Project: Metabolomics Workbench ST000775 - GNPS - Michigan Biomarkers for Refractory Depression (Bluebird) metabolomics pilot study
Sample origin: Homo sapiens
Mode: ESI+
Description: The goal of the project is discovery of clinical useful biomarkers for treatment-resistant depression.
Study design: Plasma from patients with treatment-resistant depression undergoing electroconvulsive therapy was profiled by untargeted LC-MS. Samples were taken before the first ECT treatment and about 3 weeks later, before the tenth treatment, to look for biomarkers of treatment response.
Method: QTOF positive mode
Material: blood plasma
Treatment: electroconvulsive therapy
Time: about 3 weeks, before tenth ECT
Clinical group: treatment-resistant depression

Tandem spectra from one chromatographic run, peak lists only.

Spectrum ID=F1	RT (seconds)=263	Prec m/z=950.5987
Mass,I(rel)
219.1754,8
312.1636,9
368.2091,3
441.1765,11
497.2328,7
547.2117,15
603.2808,31
653.2581,5
659.3441,25
709.3245,14
715.4077,7
765.3865,44
821.4474,51
877.5084,46
933.5757,100
950.6010,40
//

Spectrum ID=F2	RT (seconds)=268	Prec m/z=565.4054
Mass,I(rel)
116.9668,4
195.0353,27
310.9943,5
329.0082,12
353.0369,3
371.0555,100
565.4084,22
//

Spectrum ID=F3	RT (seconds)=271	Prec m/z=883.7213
Mass,I(rel)
117.0912,4
175.1326,8
233.1739,7
291.2167,5
349.2594,4
407.2947,3
599.4351,100
866.6937,35
883.7175,82
//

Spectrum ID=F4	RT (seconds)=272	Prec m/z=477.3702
Mass,I(rel)
59.0627,100
59.0737,33
117.9689,31
195.0407,97
312.9439,13
325.2933,26
416.9780,72
436.3100,59
459.3591,61
477.3766,52
//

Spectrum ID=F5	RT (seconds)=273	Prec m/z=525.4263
Mass,I(rel)
59.0618,31
101.1149,2
104.1049,2
184.0726,2
185.0730,2
195.0312,7
227.2067,3
331.2229,9
356.2310,7
356.2493,1
356.7423,2
376.2827,4
421.3610,9
435.3877,2
448.2906,4
449.3610,4
465.2963,4
472.4258,1
484.3578,2
507.4174,2
525.4234,100
//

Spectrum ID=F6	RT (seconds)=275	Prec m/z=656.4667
Mass,I(rel)
59.0621,3
299.1247,3
300.1196,6
319.1441,5
467.3732,4
534.2756,6
564.3895,5
564.4179,5
565.4130,100
582.2375,3
583.2476,11
621.4659,4
623.4634,93
623.5092,5
639.2871,9
639.3213,20
656.4657,46
//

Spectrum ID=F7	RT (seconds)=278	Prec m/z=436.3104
Mass,I(rel)
71.0877,3
125.0587,4
149.0217,8
153.0569,4
154.0607,3
194.1254,4
254.1430,2
264.1985,5
282.1768,3
296.1982,6
309.2005,5
310.2050,5
324.2210,6
337.2427,3
338.2473,4
348.3214,3
352.2593,3
366.2770,12
374.2681,6
376.2905,66
380.2945,6
394.3031,4
400.3487,3
418.3353,10
419.1602,4
419.3163,14
419.3530,3
436.3119,100
//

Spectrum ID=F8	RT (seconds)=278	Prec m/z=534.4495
Mass,I(rel)
100.1118,39
116.9666,12
134.9771,5
152.9870,10
153.0568,10
195.0339,100
196.0372,46
197.0442,8
235.1700,12
397.0600,8
411.0927,4
435.3435,96
452.3700,34
452.4091,4
474.2561,4
//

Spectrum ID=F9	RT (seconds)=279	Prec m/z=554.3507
Mass,I(rel)
217.0189,100
217.0426,3
248.9916,4
267.0027,18
355.0720,21
360.3165,16
371.1002,22
390.9794,4
478.3527,5
554.3500,12
//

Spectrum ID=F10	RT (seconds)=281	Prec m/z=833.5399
Mass,I(rel)
217.1577,3
219.1735,18
417.1591,94
486.2261,3
524.2734,6
592.2642,9
648.3293,6
704.3998,7
742.4368,4
798.5021,4
833.5461,100
//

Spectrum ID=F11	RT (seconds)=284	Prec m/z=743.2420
Mass,I(rel)
59.0630,13
123.0939,1
184.0710,3
534.8771,1
621.4109,1
646.1412,3
683.2884,5
683.4795,1
699.2805,3
743.2372,100
//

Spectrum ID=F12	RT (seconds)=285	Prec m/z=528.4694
Mass,I(rel)
59.0633,24
88.0780,1
100.1145,2
177.1123,1
329.2046,2
361.3177,2
383.3424,1
475.4427,7
493.3786,3
511.3611,3
528.4636,100
//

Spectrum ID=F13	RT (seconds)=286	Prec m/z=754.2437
Mass,I(rel)
59.0622,11
116.1065,3
133.0965,2
134.0741,5
134.1082,1
134.1229,1
184.0746,4
271.2189,2
499.9285,3
565.2400,4
621.2902,33
621.3173,9
621.3345,18
644.3170,1
671.1817,3
694.3406,16
694.3641,7
694.3938,8
695.2066,5
698.1682,8
698.1853,3
727.2479,4
754.2362,100
//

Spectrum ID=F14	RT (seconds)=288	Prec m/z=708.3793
Mass,I(rel)
88.0770,10
509.1815,1
565.2468,2
621.3081,15
706.1077,1
708.3768,100
//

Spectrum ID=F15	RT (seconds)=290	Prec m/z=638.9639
Mass,I(rel)
223.0521,9
271.2063,6
272.2100,4
279.1154,9
280.1187,4
335.1777,9
336.1808,7
453.1221,13
454.1263,10
509.1844,35
510.1878,32
565.2468,21
566.2494,34
621.3077,44
622.3108,100
//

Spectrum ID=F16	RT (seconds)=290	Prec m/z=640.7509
Mass,I(rel)
223.0505,4
224.0536,3
336.1808,3
454.1241,6
455.1266,6
510.1876,13
511.1896,25
566.2472,5
567.2528,21
622.3110,3
623.3145,100
624.3139,10
//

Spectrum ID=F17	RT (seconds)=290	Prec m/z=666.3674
Mass,I(rel)
509.1851,11
565.2522,6
621.3086,94
666.3638,100
//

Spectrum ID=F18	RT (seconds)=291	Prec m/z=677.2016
Mass,I(rel)
184.0765,9
616.1771,14
617.1827,100
//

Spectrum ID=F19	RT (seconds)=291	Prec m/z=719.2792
Mass,I(rel)
184.0729,34
465.3446,2
659.2607,4
701.5460,3
701.5771,2
719.2764,100
//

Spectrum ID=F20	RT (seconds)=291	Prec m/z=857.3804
Mass,I(rel)
195.0346,21
237.0828,100
857.3826,47
//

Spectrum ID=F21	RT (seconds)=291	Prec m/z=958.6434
Mass,I(rel)
338.2231,4
338.3428,57
509.1855,22
565.2333,5
621.3127,100
958.6539,76
//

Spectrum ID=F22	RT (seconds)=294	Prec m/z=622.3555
Mass,I(rel)
215.1435,4
216.1470,3
223.0524,18
224.0556,9
271.2060,7
272.2096,10
279.1151,14
280.1186,11
335.1775,11
336.1812,14
397.0620,4
398.0634,4
433.1547,4
434.1577,6
453.1230,15
454.1259,26
509.1842,35
510.1888,100
565.2474,11
566.2513,75
620.3240,4
//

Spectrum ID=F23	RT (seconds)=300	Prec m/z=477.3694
Mass,I(rel)
59.0619,45
239.1358,5
239.1575,4
279.1090,3
335.1899,13
417.1489,11
477.3683,100
//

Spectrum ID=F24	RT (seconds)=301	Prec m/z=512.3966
Mass,I(rel)
109.1001,9
125.0562,6
133.0883,6
165.0960,14
327.1920,5
327.2074,20
351.3273,10
375.3329,49
379.3541,16
381.3455,33
391.3618,64
407.3531,100
409.3224,6
417.3326,34
419.3449,17
419.3609,37
419.3857,17
421.3767,6
435.3223,6
435.3431,51
435.3724,29
435.4033,6
449.3700,53
477.4600,6
495.3741,67
495.3961,16
512.3928,41
//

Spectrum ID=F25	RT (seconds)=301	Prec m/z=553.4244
Mass,I(rel)
59.0616,19
59.0670,6
195.0363,5
312.3235,4
553.4232,100
//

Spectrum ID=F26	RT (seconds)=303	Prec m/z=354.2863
Mass,I(rel)
57.0732,2
59.0538,11
87.0471,10
100.1166,3
101.0946,5
103.0757,51
119.0680,3
135.1157,2
146.8718,5
148.8899,6
163.1365,5
175.1353,26
195.0431,4
232.9832,12
233.9920,7
251.9956,2
273.2502,5
284.2934,29
294.0036,10
294.0196,4
312.0196,8
319.2252,3
319.2605,6
337.2247,3
337.2497,9
337.3097,5
337.3216,3
354.2881,100
//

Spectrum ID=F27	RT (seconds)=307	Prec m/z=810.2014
Mass,I(rel)
616.1767,100
810.2025,90
//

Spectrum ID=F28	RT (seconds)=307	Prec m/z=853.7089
Mass,I(rel)
117.0919,4
175.1334,9
233.1741,6
291.2143,6
349.2581,4
541.3960,100
835.5928,6
836.6627,20
836.6929,16
853.7034,77
//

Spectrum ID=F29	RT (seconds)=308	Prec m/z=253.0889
Mass,I(rel)
59.0628,41
116.9682,71
134.9781,6
195.0361,100
253.0893,10
//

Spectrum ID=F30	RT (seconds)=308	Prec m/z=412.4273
Mass,I(rel)
59.0626,100
83.0889,6
100.1110,45
146.8692,8
148.8897,11
149.1318,6
217.0171,57
217.0331,11
218.0188,45
218.0338,18
232.9701,6
232.9827,27
233.0125,5
250.9901,7
250.9967,7
292.0214,8
292.9938,17
293.0079,53
311.0135,11
352.0403,42
382.2513,9
395.2412,11
395.2950,6
395.3966,37
412.4264,63
//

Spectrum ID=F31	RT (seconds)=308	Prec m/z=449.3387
Mass,I(rel)
59.0626,100
116.9695,19
195.0382,34
255.0827,11
346.9234,29
416.3709,5
431.4023,60
449.3345,78
//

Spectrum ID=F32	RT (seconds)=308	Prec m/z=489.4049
Mass,I(rel)
59.0603,27
116.9648,10
151.0996,4
195.0393,47
237.0704,14
237.0861,100
295.1384,16
297.0278,16
429.3549,19
429.3725,19
431.3596,28
472.2716,7
//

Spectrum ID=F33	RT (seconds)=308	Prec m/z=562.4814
Mass,I(rel)
83.0822,3
83.0912,3
100.1136,54
465.3716,8
484.3260,11
502.3254,11
545.3756,9
562.4891,100
//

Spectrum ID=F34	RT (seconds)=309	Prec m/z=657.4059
Mass,I(rel)
116.9694,14
184.0730,7
195.0369,100
448.9958,14
553.3162,10
657.4019,28
//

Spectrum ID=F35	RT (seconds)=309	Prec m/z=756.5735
Mass,I(rel)
121.0981,4
123.1160,4
149.1298,5
184.0736,46
195.0435,8
215.1769,5
264.0553,3
285.2563,3
325.2929,4
327.3036,5
500.0323,3
511.1326,3
515.4590,17
545.4823,6
545.5082,47
638.4532,12
639.4178,4
639.4542,38
659.5413,4
694.5312,10
696.3568,5
697.5024,8
697.5342,6
697.5609,5
698.4785,11
698.5345,100
698.5889,6
754.1919,4
//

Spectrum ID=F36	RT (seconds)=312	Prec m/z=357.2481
Mass,I(rel)
59.0628,7
86.0967,9
107.1029,3
118.9169,6
162.9458,24
236.2362,15
240.0290,7
256.9695,9
340.2469,3
340.3556,13
348.2355,12
348.2486,3
357.2488,100
//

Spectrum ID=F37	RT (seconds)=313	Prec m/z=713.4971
Mass,I(rel)
86.1003,1
162.9516,2
184.0743,7
369.3514,1
416.1876,2
444.2099,2
444.2289,1
447.1861,1
474.4652,1
475.2596,2
475.2833,1
503.2857,3
530.4193,1
530.4393,2
654.4269,18
696.4964,1
711.2131,1
713.4964,100
//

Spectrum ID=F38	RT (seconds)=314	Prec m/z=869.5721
Mass,I(rel)
184.0735,19
675.5430,100
869.5700,26
//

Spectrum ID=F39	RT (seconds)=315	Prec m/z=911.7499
Mass,I(rel)
117.0911,4
175.1323,8
233.1709,6
291.2180,5
349.2579,6
599.4370,100
894.7142,34
911.7484,90
//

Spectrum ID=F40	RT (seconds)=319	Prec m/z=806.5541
Mass,I(rel)
184.0739,17
222.0785,1
341.1235,1
537.3365,4
541.4727,2
541.4909,1
550.3343,3
606.4021,1
621.4301,2
621.4621,1
650.4141,3
650.4423,4
661.4362,2
661.4565,3
661.4825,4
665.4480,2
665.4693,4
665.5021,1
665.5336,1
708.5793,2
723.5381,2
723.5712,2
724.5381,24
747.4294,1
747.4960,3
748.5358,6
748.5753,5
806.5559,100
//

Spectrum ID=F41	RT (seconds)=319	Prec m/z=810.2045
Mass,I(rel)
184.0736,4
616.1791,100
713.0551,3
810.2118,93
//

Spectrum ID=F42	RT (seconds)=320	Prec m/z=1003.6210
Mass,I(rel)
59.0625,28
130.0635,39
146.0578,14
146.0672,5
219.1699,36
599.4996,17
618.0006,17
618.9869,6
665.4553,29
723.5223,88
723.5482,100
724.5354,45
724.5769,20
724.6167,24
770.5252,21
800.4709,19
800.4883,11
800.5134,11
800.5308,19
809.5443,38
809.5936,88
855.4470,13
855.5193,46
858.6119,13
897.5405,27
899.5023,27
941.5195,14
941.5542,14
//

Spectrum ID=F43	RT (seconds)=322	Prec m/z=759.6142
Mass,I(rel)
184.0731,30
701.5580,100
//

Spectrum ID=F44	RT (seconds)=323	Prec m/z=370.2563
Mass,I(rel)
104.1074,2
118.9208,5
136.9326,3
136.9481,1
162.9485,23
180.9586,3
195.0451,1
222.0177,4
232.9937,1
240.0302,5
262.2495,8
262.2610,4
294.2149,1
317.3036,2
325.3233,1
353.2407,1
353.3408,11
355.2475,2
361.2515,26
370.2575,100
//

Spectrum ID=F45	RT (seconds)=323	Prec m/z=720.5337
Mass,I(rel)
100.1129,8
121.0969,1
184.0749,8
184.0920,1
185.0809,1
253.0986,1
280.2594,1
346.0118,2
461.7864,3
500.4725,7
500.4921,4
518.4937,12
558.4952,1
616.1616,3
621.2853,1
621.3051,4
621.3461,28
662.5129,2
680.4225,3
690.9961,8
691.0485,1
720.5368,100
//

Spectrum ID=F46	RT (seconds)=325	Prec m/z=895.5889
Mass,I(rel)
184.0737,14
701.5499,100
895.5897,17
//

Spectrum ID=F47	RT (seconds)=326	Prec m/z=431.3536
Mass,I(rel)
116.9682,12
134.9812,3
151.0755,6
165.0528,2
165.0892,3
167.0699,20
189.0879,2
195.0361,42
203.1101,2
207.1015,5
217.1259,2
221.1155,2
237.0837,57
403.3510,2
413.3464,5
431.3528,100
//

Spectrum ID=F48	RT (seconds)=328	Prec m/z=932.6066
Mass,I(rel)
59.0591,1
59.0678,1
219.1698,2
346.1727,1
451.5523,1
525.2894,4
635.2563,1
652.4777,2
707.6023,2
724.5421,3
760.4836,1
850.5620,2
870.4378,1
870.4857,4
872.4711,6
897.6541,2
901.4933,4
915.5601,3
932.6124,100
//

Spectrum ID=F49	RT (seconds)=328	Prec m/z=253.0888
Mass,I(rel)
59.0631,39
88.9377,3
116.9686,68
134.9784,6
152.9882,3
195.0368,100
253.0894,10
//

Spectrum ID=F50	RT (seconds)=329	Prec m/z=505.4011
Mass,I(rel)
59.0624,35
59.0717,5
165.0914,3
195.0292,2
209.0852,3
272.9778,4
311.1205,2
427.3653,6
445.3628,2
460.9912,2
505.4013,100
//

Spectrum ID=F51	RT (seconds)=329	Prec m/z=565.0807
Mass,I(rel)
195.0364,25
268.9523,3
311.0029,6
329.0101,12
353.0449,3
371.0562,100
565.0799,12
//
